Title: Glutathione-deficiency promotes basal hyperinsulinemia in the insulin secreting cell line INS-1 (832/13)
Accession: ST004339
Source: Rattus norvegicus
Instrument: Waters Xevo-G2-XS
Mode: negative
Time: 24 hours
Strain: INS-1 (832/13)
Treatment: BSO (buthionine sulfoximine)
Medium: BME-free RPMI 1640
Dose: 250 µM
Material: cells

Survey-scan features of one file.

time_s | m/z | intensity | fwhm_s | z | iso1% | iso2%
261 | 954.715 | 1.1e4 | 4 | - | - | -
261 | 408.874 | 6.7e3 | 4 | - | - | -
261 | 512.032 | 6.3e3 | 5 | - | - | -
261 | 970.727 | 1.0e4 | 6 | - | - | -
261 | 1050.692 | 1.0e4 | 6 | - | - | -
261 | 426.877 | 9.1e3 | 7 | - | - | -
261 | 1052.689 | 7.8e3 | 7 | - | - | -
261 | 143.977 | 6.5e3 | 7 | - | - | -
261 | 913.905 | 5.3e3 | 6 | - | - | -
262 | 686.812 | 5.4e4 | 6 | 1 | 11 | 52
262 | 966.729 | 4.5e4 | 6 | - | - | -
262 | 870.750 | 4.0e4 | 6 | 1 | 16 | -
262 | 786.786 | 3.4e4 | 6 | 1 | 15 | -
262 | 588.834 | 1.9e4 | 7 | 1 | 13 | 55
262 | 818.788 | 1.0e4 | 5 | - | - | -
262 | 1112.713 | 8.7e3 | 4 | - | - | -
262 | 918.758 | 7.6e3 | 5 | - | - | -
262 | 980.746 | 7.2e4 | 4 | 1 | 16 | 72
262 | 784.789 | 6.0e4 | 6 | - | - | -
262 | 59.014 | 2.5e4 | 6 | - | - | -
262 | 886.763 | 1.9e4 | 5 | 1 | 16 | 21
262 | 984.742 | 1.8e4 | 5 | - | - | -
262 | 1014.741 | 9.9e3 | 4 | 1 | 26 | 73
262 | 335.929 | 8.8e3 | 5 | - | - | -
262 | 1068.708 | 8.4e3 | 6 | - | - | -
262 | 1114.715 | 7.6e3 | 4 | 1 | 28 | -
262 | 139.974 | 5.5e3 | 6 | - | - | -
262 | 618.845 | 7.5e4 | 4 | 1 | 10 | 38
262 | 353.288 | 7.3e4 | 4 | 1 | 11 | 8
262 | 940.810 | 7.3e4 | 3 | 1 | 20 | 65
262 | 926.794 | 5.8e4 | 3 | 1 | 18 | 64
262 | 650.872 | 5.6e4 | 3 | 1 | 14 | 8
262 | 157.217 | 4.7e4 | 5 | - | - | -
262 | 1078.725 | 4.1e4 | 4 | 1 | 20 | 79
262 | 451.307 | 3.9e4 | 3 | - | - | -
262 | 647.134 | 3.9e4 | 3 | - | - | -
262 | 549.136 | 3.4e4 | 3 | - | - | -
262 | 1024.772 | 3.4e4 | 3 | 1 | 24 | 83
262 | 356.942 | 3.0e4 | 4 | 1 | 8 | -
262 | 846.828 | 2.5e4 | 3 | 1 | 15 | 14
262 | 636.857 | 2.4e4 | 4 | - | - | -
262 | 1122.751 | 2.4e4 | 3 | 1 | 24 | 77
262 | 1176.704 | 2.3e4 | 4 | 1 | 24 | 96
262 | 1136.764 | 2.1e4 | 3 | - | - | -
262 | 912.778 | 1.9e4 | 4 | 1 | 22 | 72
262 | 1138.762 | 1.8e4 | 3 | 1 | 27 | 42
262 | 734.835 | 1.8e4 | 3 | - | - | -
262 | 144.973 | 1.6e4 | 6 | - | - | -
262 | 832.813 | 1.5e4 | 3 | - | - | -
262 | 1010.756 | 1.5e4 | 3 | - | - | -
262 | 944.807 | 1.5e4 | 3 | 1 | 19 | -
262 | 437.120 | 1.4e4 | 3 | - | - | -
262 | 440.902 | 1.4e4 | 5 | - | - | -
262 | 226.936 | 1.3e4 | 8 | - | - | -
262 | 1082.718 | 1.3e4 | 4 | 1 | 21 | 29
262 | 128.958 | 1.3e4 | 8 | - | - | -
262 | 930.789 | 1.1e4 | 3 | - | - | -
262 | 1012.756 | 1.1e4 | 3 | - | - | -
262 | 604.835 | 1.1e4 | 3 | - | - | -
262 | 328.900 | 1.0e4 | 8 | - | - | -
262 | 1108.734 | 1.0e4 | 3 | 1 | 28 | 83
262 | 1042.785 | 1.0e4 | 3 | 1 | 29 | 24
262 | 1180.699 | 9.0e3 | 4 | - | - | -
262 | 342.926 | 8.7e3 | 5 | - | - | -
262 | 702.807 | 8.4e3 | 5 | - | - | -
262 | 1028.766 | 8.3e3 | 3 | - | - | -
262 | 453.137 | 6.9e3 | 3 | - | - | -
262 | 633.117 | 6.7e3 | 3 | - | - | -
262 | 1166.684 | 6.5e3 | 5 | - | - | -
262 | 647.339 | 6.4e3 | 3 | - | - | -
262 | 506.852 | 5.4e3 | 5 | - | - | -
262 | 898.768 | 5.3e3 | 2 | - | - | -
262 | 324.913 | 8.6e4 | 6 | 1 | 6 | 21
262 | 422.889 | 6.6e4 | 5 | 1 | 8 | 27
262 | 454.917 | 4.6e4 | 4 | 1 | 8 | -
262 | 520.866 | 4.3e4 | 5 | 1 | 9 | 33
262 | 716.823 | 4.2e4 | 5 | 1 | 15 | 53
262 | 1038.787 | 3.7e4 | 3 | 1 | 25 | 82
262 | 748.849 | 3.6e4 | 3 | 1 | 15 | 11
262 | 968.728 | 3.2e4 | 6 | 1 | 17 | -
262 | 814.800 | 3.1e4 | 4 | 1 | 17 | 58
262 | 552.895 | 3.0e4 | 3 | 1 | 11 | 8
262 | 1064.710 | 2.7e4 | 5 | 1 | 21 | 83
262 | 1162.688 | 1.7e4 | 5 | 1 | 25 | 91
262 | 916.762 | 1.1e4 | 5 | - | - | -
262 | 954.710 | 1.0e4 | 4 | 1 | 21 | -
262 | 720.812 | 9.9e3 | 5 | - | - | -
262 | 451.410 | 9.8e3 | 3 | - | - | -
262 | 255.254 | 9.5e3 | 3 | - | - | -
262 | 1074.756 | 9.3e3 | 5 | 1 | 32 | 77
262 | 788.784 | 8.8e3 | 6 | 1 | 17 | -
262 | 869.755 | 8.8e3 | 7 | - | - | -
262 | 1172.731 | 8.3e3 | 4 | 1 | 36 | 93
262 | 967.729 | 8.1e3 | 6 | - | - | -
262 | 800.782 | 7.8e3 | 4 | - | - | -
262 | 310.897 | 7.3e3 | 6 | - | - | -
262 | 1126.746 | 7.2e3 | 3 | - | - | -
262 | 1148.675 | 7.0e3 | 6 | - | - | -
262 | 745.127 | 6.8e3 | 2 | - | - | -
262 | 1158.715 | 6.6e3 | 4 | 1 | 37 | 91
262 | 976.776 | 6.6e3 | 4 | 1 | 28 | 68
262 | 1150.669 | 6.3e3 | 6 | 1 | 30 | 50
263 | 622.835 | 1.1e4 | 6 | - | - | -
263 | 538.879 | 1.1e4 | 4 | - | - | -
263 | 983.745 | 9.2e3 | 5 | - | - | -
263 | 1060.737 | 7.2e3 | 4 | 1 | 29 | 83
263 | 820.782 | 6.4e3 | 5 | - | - | -
263 | 524.857 | 6.1e3 | 7 | - | - | -
263 | 1177.698 | 5.7e3 | 3 | - | - | -
263 | 735.906 | 3.2e4 | 3 | 1 | 17 | 49
263 | 833.883 | 1.3e4 | 3 | 1 | 24 | 57
263 | 785.793 | 8.1e3 | 6 | - | - | -
263 | 931.859 | 7.2e3 | 3 | - | - | -
263 | 637.928 | 3.8e4 | 3 | 1 | 16 | 39
263 | 721.890 | 1.6e4 | 4 | - | - | -
263 | 872.747 | 1.1e4 | 7 | - | - | -
263 | 723.888 | 8.1e3 | 3 | - | - | -
263 | 819.869 | 7.5e3 | 3 | - | - | -
263 | 625.912 | 6.7e3 | 3 | - | - | -
263 | 690.809 | 6.6e3 | 7 | - | - | -
264 | 343.997 | 2.8e4 | 3 | 1 | 13 | 17
264 | 971.797 | 6.6e3 | 3 | - | - | -
264 | 625.904 | 6.3e3 | 3 | - | - | -
264 | 525.935 | 2.9e4 | 3 | 1 | 11 | 32
264 | 427.956 | 2.8e4 | 3 | - | - | -
264 | 623.912 | 1.5e4 | 3 | - | - | -
264 | 429.955 | 7.5e3 | 3 | - | - | -
264 | 329.980 | 7.4e3 | 4 | - | - | -
264 | 628.983 | 6.5e3 | 3 | - | - | -
265 | 658.781 | 6.5e3 | 2 | - | - | -
265 | 531.002 | 8.1e3 | 3 | - | - | -
265 | 230.047 | 8.5e3 | 3 | - | - | -
266 | 251.071 | 2.0e4 | 5 | - | - | -
266 | 299.137 | 1.0e4 | 3 | 1 | 18 | -
266 | 340.066 | 6.3e3 | 3 | - | - | -
267 | 232.004 | 8.1e4 | 4 | 1 | 6 | 10
267 | 168.032 | 6.4e3 | 3 | - | - | -
267 | 216.031 | 8.7e3 | 3 | - | - | -
267 | 399.012 | 6.4e3 | 3 | - | - | -
268 | 242.015 | 5.6e3 | 4 | - | - | -
268 | 201.025 | 2.7e4 | 15 | - | - | -
268 | 212.223 | 1.6e4 | 28 | - | - | -
269 | 214.001 | 1.7e4 | 1 | - | - | -
269 | 248.993 | 1.3e4 | 3 | - | - | -
270 | 181.995 | 2.8e4 | 6 | 1 | 7 | 9
270 | 139.983 | 2.2e4 | 6 | - | - | -
270 | 221.976 | 6.0e3 | 7 | - | - | -
270 | 302.036 | 4.8e4 | 5 | 1 | 16 | 10
271 | 190.036 | 8.7e3 | 7 | - | - | -
272 | 262.094 | 7.9e3 | 4 | - | - | -
272 | 209.092 | 5.7e3 | 5 | - | - | -
272 | 329.135 | 5.4e3 | 5 | - | - | -
272 | 255.232 | 7.0e3 | 11 | 1 | 22 | -
272 | 214.071 | 1.6e4 | 8 | - | - | -
272 | 262.091 | 6.9e3 | 5 | - | - | -
273 | 172.956 | 5.7e3 | 9 | - | - | -
274 | 281.106 | 1.2e4 | 8 | 1 | 17 | -
274 | 369.118 | 5.6e4 | 2 | 1 | 11 | -
274 | 215.033 | 4.7e4 | 4 | 1 | 6 | 31
274 | 307.084 | 2.7e4 | 2 | - | - | -
274 | 277.073 | 1.4e4 | 2 | - | - | -
274 | 248.973 | 1.1e4 | 4 | - | - | -
274 | 306.087 | 6.7e3 | 3 | - | - | -
274 | 375.140 | 5.9e3 | 2 | - | - | -
275 | 328.044 | 1.6e4 | 2 | - | - | -
275 | 399.060 | 1.5e4 | 1 | 1 | 20 | 27
275 | 349.094 | 7.2e3 | 2 | - | - | -
275 | 473.119 | 7.1e3 | 3 | 1 | 25 | -
275 | 531.180 | 9.3e3 | 3 | 1 | 30 | 16
275 | 629.215 | 5.8e3 | 3 | - | - | -
276 | 514.171 | 1.4e4 | 2 | - | - | -
276 | 272.998 | 6.0e3 | 2 | - | - | -
276 | 236.092 | 2.7e4 | 3 | 1 | 26 | 5
276 | 396.005 | 1.2e4 | 2 | 1 | 23 | 33
276 | 496.160 | 7.6e3 | 2 | 1 | 29 | -
276 | 487.139 | 6.8e3 | 3 | 1 | 30 | -
276 | 334.110 | 6.0e3 | 2 | - | - | -
276 | 147.044 | 5.3e3 | 3 | - | - | -
276 | 326.123 | 4.4e4 | 3 | 1 | 15 | -
276 | 460.141 | 1.0e4 | 3 | 1 | 26 | 15
276 | 487.144 | 7.4e3 | 3 | 1 | 30 | -
277 | 164.071 | 7.0e4 | 3 | 1 | 9 | -
277 | 278.104 | 8.3e3 | 1 | - | - | -
277 | 558.178 | 7.8e3 | 2 | 1 | 29 | 16
277 | 125.008 | 8.2e4 | 3 | - | - | -
277 | 124.263 | 6.1e4 | 3 | - | - | -
277 | 489.094 | 3.7e4 | 1 | 1 | 18 | 13
277 | 612.919 | 3.2e4 | 2 | 1 | 14 | 38
277 | 124.745 | 2.3e4 | 2 | - | - | -
277 | 775.892 | 1.5e4 | 2 | - | - | -
277 | 309.111 | 1.4e4 | 2 | 1 | 12 | -
277 | 449.945 | 1.1e4 | 2 | - | - | -
277 | 106.980 | 9.7e3 | 3 | - | - | -
277 | 211.129 | 8.8e3 | 2 | - | - | -
277 | 938.862 | 7.8e3 | 2 | 1 | 23 | 66
277 | 777.886 | 7.8e3 | 3 | - | - | -
277 | 289.974 | 5.5e3 | 3 | - | - | -
277 | 287.149 | 6.1e4 | 1 | - | - | -
277 | 287.979 | 5.1e4 | 2 | - | - | -
278 | 399.064 | 4.4e4 | 1 | - | - | -
278 | 307.084 | 3.8e4 | 1 | - | - | -
278 | 443.122 | 1.4e4 | 2 | - | - | -
278 | 328.104 | 1.4e4 | 2 | - | - | -
278 | 547.924 | 1.3e4 | 2 | - | - | -
278 | 349.094 | 1.3e4 | 1 | - | - | -
278 | 306.088 | 7.8e3 | 2 | - | - | -
278 | 645.901 | 7.1e3 | 2 | - | - | -
278 | 385.065 | 6.8e3 | 1 | - | - | -
278 | 533.910 | 6.0e3 | 2 | - | - | -
278 | 311.015 | 2.6e4 | 2 | - | - | -
278 | 468.915 | 8.4e3 | 2 | - | - | -
278 | 533.905 | 6.2e3 | 2 | - | - | -
278 | 221.985 | 5.7e4 | 2 | 1 | 6 | 11
278 | 482.931 | 1.8e4 | 2 | 1 | 13 | 31
278 | 207.968 | 1.5e4 | 2 | - | - | -
278 | 113.023 | 1.1e4 | 3 | - | - | -
278 | 580.908 | 9.6e3 | 2 | 1 | 16 | 42
278 | 161.045 | 8.7e3 | 8 | - | - | -
279 | 352.943 | 3.1e4 | 2 | - | - | -
279 | 417.938 | 2.4e4 | 2 | 1 | 9 | 25
279 | 142.974 | 1.6e4 | 2 | - | - | -
279 | 515.914 | 1.3e4 | 2 | 1 | 11 | 34
279 | 338.928 | 1.2e4 | 2 | - | - | -
279 | 403.920 | 1.1e4 | 2 | - | - | -
279 | 539.990 | 1.0e4 | 2 | 1 | 23 | 37
279 | 354.940 | 7.2e3 | 2 | - | - | -
279 | 501.898 | 6.9e3 | 2 | - | - | -
279 | 436.905 | 6.8e3 | 2 | - | - | -
279 | 319.960 | 6.5e3 | 2 | - | - | -
279 | 226.045 | 6.5e3 | 2 | - | - | -
279 | 271.404 | 3.0e4 | 2 | - | - | -
279 | 303.079 | 2.5e4 | 3 | 1 | 11 | 12
279 | 254.967 | 2.1e4 | 2 | - | - | -
279 | 474.994 | 2.0e4 | 2 | 1 | 12 | 24
279 | 450.921 | 1.3e4 | 2 | - | - | -
279 | 507.978 | 1.1e4 | 2 | 1 | 17 | 31
279 | 572.974 | 1.1e4 | 2 | 1 | 16 | -
279 | 312.025 | 9.5e3 | 2 | - | - | -
279 | 285.123 | 9.2e3 | 2 | - | - | -
279 | 630.032 | 8.4e3 | 2 | 1 | 27 | 35
279 | 493.960 | 7.2e3 | 2 | - | - | -
279 | 597.049 | 6.6e3 | 2 | 1 | 38 | 35
279 | 558.956 | 6.2e3 | 2 | - | - | -
279 | 240.952 | 5.9e3 | 3 | - | - | -
279 | 200.033 | 7.7e4 | 2 | - | - | -
279 | 581.173 | 7.0e4 | 2 | 1 | 19 | 19
279 | 524.118 | 5.7e4 | 1 | 1 | 16 | 21
279 | 510.101 | 3.2e4 | 2 | 1 | 19 | 22
279 | 589.113 | 2.7e4 | 2 | 1 | 23 | 27
279 | 532.052 | 2.5e4 | 2 | 1 | 16 | 28
279 | 679.154 | 2.2e4 | 1 | 1 | 23 | 34
279 | 467.059 | 2.2e4 | 2 | 1 | 16 | 17
279 | 426.140 | 2.2e4 | 2 | - | - | -
279 | 410.001 | 2.1e4 | 2 | 1 | 12 | 20
279 | 453.043 | 1.7e4 | 2 | 1 | 17 | 25
279 | 736.208 | 1.6e4 | 1 | - | - | -
279 | 622.095 | 1.4e4 | 1 | 1 | 21 | 26
279 | 608.079 | 1.2e4 | 1 | - | - | -
279 | 518.037 | 1.2e4 | 2 | 1 | 21 | 29
279 | 665.139 | 1.2e4 | 1 | - | - | -
279 | 395.987 | 1.1e4 | 2 | - | - | -
279 | 687.088 | 9.9e3 | 2 | 1 | 26 | 31
279 | 460.977 | 9.1e3 | 2 | - | - | -
279 | 565.035 | 8.3e3 | 2 | - | - | -
279 | 369.083 | 8.3e3 | 2 | - | - | -
279 | 551.022 | 7.6e3 | 2 | 1 | 21 | -
279 | 202.027 | 7.3e3 | 2 | - | - | -
279 | 744.143 | 7.0e3 | 2 | 1 | 38 | -
279 | 434.077 | 5.5e3 | 3 | 1 | 37 | 23
279 | 616.013 | 5.5e3 | 2 | 1 | 30 | 43
279 | 508.138 | 5.3e3 | 2 | - | - | -
280 | 276.123 | 3.3e4 | 2 | - | - | -
280 | 198.074 | 1.4e4 | 6 | 1 | 10 | -
280 | 275.117 | 8.0e3 | 2 | - | - | -
280 | 184.058 | 6.3e3 | 3 | - | - | -
280 | 391.129 | 6.2e3 | 3 | - | - | -
280 | 565.203 | 5.8e3 | 2 | - | - | -
280 | 296.135 | 3.0e4 | 4 | 1 | 13 | -
280 | 116.318 | 2.6e4 | 2 | - | - | -
280 | 490.136 | 1.7e4 | 2 | 1 | 21 | 18
280 | 251.104 | 1.4e4 | 4 | - | - | -
280 | 471.033 | 1.0e4 | 3 | 1 | 19 | 32
280 | 528.092 | 8.3e3 | 2 | - | - | -
280 | 413.976 | 6.4e3 | 3 | 1 | 19 | 32
280 | 531.054 | 5.5e3 | 3 | - | - | -
280 | 264.027 | 5.6e4 | 3 | 1 | 9 | 6
280 | 121.087 | 1.8e4 | 3 | - | - | -
280 | 376.130 | 1.3e4 | 2 | - | - | -
280 | 433.076 | 1.2e4 | 2 | - | - | -
280 | 316.000 | 1.2e4 | 3 | 1 | 15 | 17
280 | 588.114 | 1.1e4 | 2 | - | - | -
280 | 373.055 | 9.8e3 | 2 | 1 | 16 | 17
280 | 323.044 | 4.5e4 | 1 | 1 | 13 | -
280 | 365.054 | 3.8e4 | 1 | - | - | -
280 | 293.033 | 3.3e4 | 1 | 1 | 15 | -
280 | 319.125 | 1.3e4 | 3 | 1 | 21 | -
280 | 443.123 | 6.8e3 | 3 | 1 | 25 | -
281 | 656.083 | 8.3e3 | 2 | 1 | 29 | 29
281 | 93.033 | 8.2e3 | 3 | 1 | 8 | -
281 | 562.064 | 6.7e3 | 3 | 1 | 26 | 25
281 | 163.039 | 8.1e4 | 3 | - | - | -
281 | 399.297 | 6.8e4 | 2 | 1 | 10 | -
281 | 180.310 | 6.2e4 | 3 | - | - | -
281 | 119.048 | 2.9e4 | 3 | - | - | -
281 | 421.077 | 2.4e4 | 3 | 1 | 18 | 8
281 | 399.457 | 2.2e4 | 2 | - | - | -
281 | 189.095 | 1.8e4 | 4 | - | - | -
281 | 408.126 | 1.4e4 | 2 | 1 | 15 | 9
281 | 180.955 | 8.5e3 | 2 | - | - | -
281 | 407.122 | 6.2e3 | 2 | - | - | -
282 | 188.091 | 9.3e3 | 6 | - | - | -
282 | 327.061 | 8.5e3 | 3 | - | - | -
282 | 455.119 | 5.2e3 | 3 | 1 | 49 | 19
282 | 384.065 | 4.6e4 | 5 | 1 | 18 | 12
282 | 262.068 | 1.0e4 | 6 | - | - | -
282 | 207.099 | 9.4e3 | 2 | - | - | -
282 | 202.047 | 5.3e3 | 6 | - | - | -
283 | 303.108 | 3.3e4 | 5 | 1 | 15 | -
283 | 203.082 | 1.0e4 | 5 | 1 | 14 | -
283 | 424.151 | 1.5e4 | 4 | 1 | 21 | -
283 | 481.154 | 1.4e4 | 3 | 1 | 19 | 20
283 | 281.106 | 8.7e3 | 4 | - | - | -
283 | 322.048 | 5.7e3 | 4 | - | - | -
284 | 120.047 | 3.4e4 | 5 | - | - | -
284 | 465.180 | 6.1e3 | 4 | 1 | 23 | -
284 | 196.060 | 2.0e4 | 4 | 1 | 13 | -
284 | 248.970 | 9.3e3 | 4 | - | - | -
285 | 268.092 | 6.0e4 | 5 | 1 | 12 | 2
285 | 313.118 | 1.4e4 | 4 | 1 | 20 | -
285 | 289.075 | 6.5e3 | 4 | - | - | -
285 | 367.456 | 4.9e4 | 4 | - | - | -
285 | 277.073 | 3.4e4 | 6 | - | - | -
285 | 349.094 | 2.8e4 | 5 | - | - | -
285 | 401.077 | 2.0e4 | 3 | 1 | 17 | -
285 | 368.307 | 1.2e4 | 2 | - | - | -
285 | 276.079 | 7.8e3 | 6 | - | - | -
285 | 333.050 | 5.3e3 | 4 | 1 | 15 | -
286 | 215.033 | 8.1e4 | 3 | 1 | 7 | 28
286 | 545.154 | 1.0e4 | 3 | 1 | 27 | -
286 | 529.176 | 9.7e3 | 2 | 1 | 26 | -
286 | 247.061 | 5.8e3 | 6 | - | - | -
286 | 186.092 | 2.1e4 | 2 | - | - | -
286 | 144.081 | 1.8e4 | 2 | 1 | 11 | -
286 | 214.071 | 1.5e4 | 11 | - | - | -
286 | 368.465 | 9.4e3 | 3 | - | - | -
286 | 408.124 | 9.4e3 | 2 | 1 | 30 | -
286 | 325.090 | 7.4e3 | 3 | - | - | -
286 | 348.096 | 6.7e3 | 6 | - | - | -
286 | 341.063 | 6.2e3 | 3 | - | - | -
286 | 185.021 | 6.0e3 | 3 | - | - | -
286 | 149.059 | 5.7e3 | 2 | - | - | -
286 | 289.071 | 6.2e3 | 5 | - | - | -
287 | 331.089 | 2.9e4 | 3 | 1 | 15 | -
287 | 229.144 | 1.6e4 | 3 | 1 | 10 | -
287 | 347.065 | 1.5e4 | 3 | - | - | -
287 | 388.092 | 8.7e3 | 2 | 1 | 20 | 14
287 | 291.004 | 6.3e3 | 4 | - | - | -
287 | 477.146 | 3.4e4 | 3 | 1 | 23 | 6
287 | 306.087 | 2.1e4 | 6 | - | - | -
287 | 493.121 | 2.0e4 | 2 | 1 | 22 | 11
287 | 454.132 | 1.5e4 | 3 | 1 | 22 | -
287 | 357.107 | 9.2e3 | 2 | 1 | 17 | -
287 | 470.106 | 7.7e3 | 3 | 1 | 25 | 13
287 | 373.122 | 6.6e3 | 7 | - | - | -
287 | 388.097 | 6.6e3 | 2 | - | - | -
287 | 518.128 | 6.1e3 | 3 | 1 | 19 | -
288 | 372.120 | 2.6e4 | 5 | - | - | -
288 | 365.133 | 1.3e4 | 3 | - | - | -
288 | 245.092 | 5.2e3 | 3 | - | - | -
288 | 408.088 | 1.2e4 | 3 | 1 | 31 | 21
288 | 613.056 | 7.1e3 | 2 | 1 | 26 | 20
288 | 462.030 | 5.7e3 | 3 | 1 | 19 | 23
289 | 128.783 | 5.6e4 | 3 | - | - | -
289 | 279.362 | 2.3e4 | 3 | - | - | -
289 | 133.050 | 1.5e4 | 3 | - | - | -
289 | 446.055 | 1.1e4 | 3 | 1 | 20 | 11
289 | 597.081 | 9.1e3 | 3 | 1 | 24 | -
289 | 130.245 | 8.4e3 | 2 | - | - | -
289 | 188.001 | 7.4e3 | 2 | 1 | 13 | -
289 | 430.083 | 1.9e4 | 3 | 1 | 18 | -
289 | 275.032 | 9.0e3 | 4 | - | - | -
289 | 317.043 | 8.3e3 | 2 | 1 | 18 | -
289 | 210.038 | 1.6e4 | 4 | - | - | -
289 | 248.973 | 9.5e3 | 6 | - | - | -
290 | 146.045 | 2.1e4 | 2 | - | - | -
290 | 297.070 | 3.8e4 | 2 | 1 | 12 | -
290 | 313.043 | 5.3e3 | 2 | - | - | -
290 | 491.169 | 7.5e3 | 4 | 1 | 31 | -
291 | 114.055 | 2.6e4 | 2 | 1 | 7 | -
291 | 353.132 | 2.4e4 | 1 | - | - | -
291 | 464.170 | 9.1e3 | 4 | 1 | 28 | -
291 | 404.090 | 6.6e4 | 2 | 1 | 13 | 5
291 | 443.163 | 3.6e4 | 1 | - | - | -
291 | 292.140 | 1.9e4 | 2 | 1 | 12 | -
291 | 202.107 | 1.5e4 | 2 | - | - | -
291 | 141.016 | 1.3e4 | 3 | 1 | 6 | -
291 | 130.086 | 5.8e4 | 2 | 1 | 6 | -
291 | 322.067 | 4.0e4 | 1 | - | - | -
291 | 552.217 | 3.2e4 | 1 | - | - | -
291 | 480.187 | 1.6e4 | 2 | - | - | -
